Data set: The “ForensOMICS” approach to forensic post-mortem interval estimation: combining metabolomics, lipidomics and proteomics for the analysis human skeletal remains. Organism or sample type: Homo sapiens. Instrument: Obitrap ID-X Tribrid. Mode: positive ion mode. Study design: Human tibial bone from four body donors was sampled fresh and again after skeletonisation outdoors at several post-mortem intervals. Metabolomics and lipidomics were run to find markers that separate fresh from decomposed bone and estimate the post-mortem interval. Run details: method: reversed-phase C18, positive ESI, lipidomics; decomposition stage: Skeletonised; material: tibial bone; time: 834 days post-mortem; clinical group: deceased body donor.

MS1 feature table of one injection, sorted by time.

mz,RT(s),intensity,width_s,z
651.7906,397,2.8e5,10,-
558.4728,398,6.5e5,4,1
846.7036,398,5.9e5,5,1
793.0650,398,5.1e5,5,-
1053.7702,398,3.3e5,3,-
583.4106,398,3.3e5,15,-
596.4883,398,3.2e5,5,1
568.4807,398,2.9e5,7,-
624.9571,398,2.4e5,5,-
470.8529,398,2.3e5,25,-
818.6733,398,2.3e5,5,1
761.5505,399,6.4e5,5,1
661.5281,399,5.6e5,5,-
756.5988,399,4.3e5,4,1
594.5093,399,3.3e5,5,-
543.4004,399,2.6e5,8,-
758.5694,400,7.4e5,7,-
538.4469,401,5.4e5,5,1
759.5727,401,4.2e5,6,-
627.4369,401,2.8e5,11,-
564.5356,401,2.6e5,8,-
519.7120,403,2.6e5,3,-
660.5690,404,4.2e5,9,1
531.3872,404,2.8e5,11,-
626.5718,404,6.0e5,7,-
534.3877,404,4.5e5,4,-
583.5969,404,2.7e5,6,-
582.5935,406,7.2e5,6,-
553.5576,406,2.8e5,6,-
527.3094,407,4.6e5,6,1
539.7188,407,2.8e5,9,-
646.6136,408,4.8e5,7,1
717.5909,408,4.7e5,7,-
610.5772,408,3.7e5,6,-
784.5848,408,1.1e6,8,1
834.6147,408,9.8e5,16,-
716.5166,408,6.0e5,31,-
1140.8181,408,5.0e5,9,-
727.5727,408,4.5e5,4,-
1184.8449,408,4.1e5,15,-
686.6055,408,2.5e5,6,-
966.6942,408,2.4e5,5,-
967.6638,408,2.2e5,14,-
513.4194,409,7.7e5,44,1
528.4379,409,2.5e5,7,-
378.3587,409,1.1e6,36,-
572.5249,409,1.1e6,5,1
860.6662,409,1.0e6,36,-
756.5344,409,8.3e5,6,-
901.6248,409,7.9e5,9,-
519.3776,409,6.0e5,7,-
640.5877,409,5.8e5,5,1
466.3745,409,5.0e5,24,1
483.8788,409,4.6e5,9,-
576.4113,409,4.0e5,8,-
922.6675,409,4.0e5,6,-
524.7092,409,3.9e5,10,-
467.4140,409,3.8e5,5,-
630.4757,409,3.6e5,4,-
837.0901,409,3.4e5,7,-
607.3912,409,3.0e5,6,1
624.4176,409,2.7e5,3,-
674.5014,409,2.6e5,10,-
596.5102,409,2.3e5,16,-
692.5120,410,2.9e5,7,1
517.3785,412,4.6e5,6,1
581.5619,413,2.2e5,5,1
768.5623,415,3.8e5,6,-
392.3380,416,2.8e5,5,-
429.3733,417,9.6e5,3,1
505.8917,417,8.6e5,34,-
640.5146,417,6.9e5,5,1
622.1048,417,5.8e5,5,-
607.7642,417,4.9e5,5,-
546.4309,417,4.7e5,4,1
616.9598,417,3.9e5,23,-
519.7119,417,3.3e5,17,-
591.4884,417,3.1e5,3,-
909.6214,417,2.9e5,5,-
510.0338,417,2.8e5,4,-
662.6087,417,2.7e5,5,-
695.5111,417,2.6e5,15,-
552.4832,417,2.5e5,4,-
727.5267,417,2.3e5,6,-
534.0528,417,6.9e5,16,-
923.6371,417,4.6e5,8,-
642.6032,417,4.2e5,5,-
407.3373,417,2.6e5,7,-
665.4649,417,2.4e5,18,-
710.5928,419,5.8e5,6,-
1026.3192,419,2.6e5,5,-
577.5665,419,6.4e5,12,1
514.4620,419,4.6e5,4,1
998.2881,419,4.1e5,5,1
563.5511,419,3.6e5,6,1
608.6088,419,2.3e5,5,-
782.5777,422,4.3e5,5,1
834.7039,422,4.2e5,7,-
622.6244,422,3.9e5,13,1
485.3544,422,3.1e5,7,-
806.6728,422,2.3e5,5,-
624.5200,423,9.9e5,5,1
596.4884,423,9.7e5,5,1
608.5252,423,5.8e5,5,1
580.4934,423,3.8e5,5,-
619.4385,423,2.5e5,10,-
835.7075,423,2.5e5,6,-
566.5510,424,8.6e5,5,1
821.5701,424,8.4e5,7,-
646.4692,424,8.4e5,100,2
672.5262,424,7.9e5,11,-
364.3427,424,5.4e5,36,-
910.1240,424,3.5e5,6,-
888.1108,424,3.3e5,7,-
634.5580,424,2.3e5,7,-
993.7487,425,6.9e5,12,-
861.6694,425,6.8e5,21,1
1052.7662,425,6.8e5,14,-
800.5606,425,6.2e5,6,-
524.3753,425,5.0e5,18,-
945.6516,425,4.6e5,9,-
1009.7431,425,4.5e5,8,-
541.4507,425,4.4e5,30,-
680.8064,425,3.8e5,11,-
866.5985,425,3.1e5,6,-
612.5050,425,3.0e5,9,-
801.0619,425,2.9e5,10,-
602.9442,425,2.4e5,7,-
844.0847,426,6.0e5,11,-
921.6908,426,3.1e5,7,-
487.3613,426,2.7e5,6,-
967.6632,426,2.3e5,12,-
1036.7712,426,1.1e6,15,-
1168.8495,426,9.8e5,12,1
562.5193,426,7.0e5,6,1
876.6614,426,6.7e5,11,1
1081.8011,426,6.6e5,10,1
1008.7399,426,6.2e5,10,-
1096.7922,426,6.2e5,9,1
1125.8270,426,5.9e5,11,1
924.1397,426,5.9e5,7,2
540.5505,426,5.9e5,5,1
949.7224,426,5.9e5,10,1
566.5144,426,5.8e5,4,1
905.6958,426,5.5e5,15,1
820.6884,426,5.1e5,5,1
684.5620,426,5.0e5,11,-
973.7406,426,4.3e5,4,1
1184.8446,426,4.1e5,10,1
780.5747,426,3.8e5,3,-
524.5040,426,3.6e5,5,-
887.6094,426,3.5e5,7,-
532.3853,426,3.4e5,23,-
833.6395,426,3.4e5,4,-
773.6176,426,3.3e5,13,-
629.5030,426,3.3e5,20,-
598.4527,426,3.2e5,10,-
603.5823,426,3.1e5,6,-
465.3779,426,3.0e5,10,-
804.5671,426,2.7e5,27,-
792.6576,426,2.7e5,6,-
994.7512,426,2.7e5,7,-
731.6059,426,2.5e5,9,-
775.6306,426,2.5e5,3,-
513.5073,426,2.3e5,4,-
433.4773,427,7.3e5,6,1
548.5038,427,6.9e5,4,1
599.5609,427,6.0e5,4,1
590.4567,427,5.9e5,4,-
604.5047,427,5.2e5,9,1
584.5014,427,4.7e5,5,-
544.5092,427,3.5e5,6,-
703.5755,427,3.4e5,7,-
642.1125,427,3.4e5,7,-
835.6199,427,3.1e5,17,-
727.5269,427,2.5e5,4,-
506.4936,427,2.3e5,2,-
616.5870,427,5.5e5,5,1
411.3630,427,2.5e5,5,-
451.4880,428,2.2e5,3,-
512.5039,429,6.9e5,6,-
534.4863,429,2.9e5,4,-
908.6511,429,2.4e5,14,-
369.3524,429,8.3e5,6,1
613.5406,429,4.3e5,5,1
818.2793,429,2.4e5,4,1
523.3762,429,2.4e5,4,-
594.4454,430,9.6e5,102,-
546.4308,430,7.6e5,5,1
429.3732,430,6.9e5,5,1
976.6823,430,4.7e5,3,1
572.4649,430,4.4e5,11,1
564.5346,430,3.7e5,5,-
1021.7396,430,3.4e5,5,1
1141.8217,430,3.4e5,23,-
993.7068,430,2.8e5,2,1
794.6732,430,2.7e5,6,-
870.6058,430,2.4e5,5,-
674.5509,431,5.4e5,5,1
578.5122,431,3.4e5,6,-
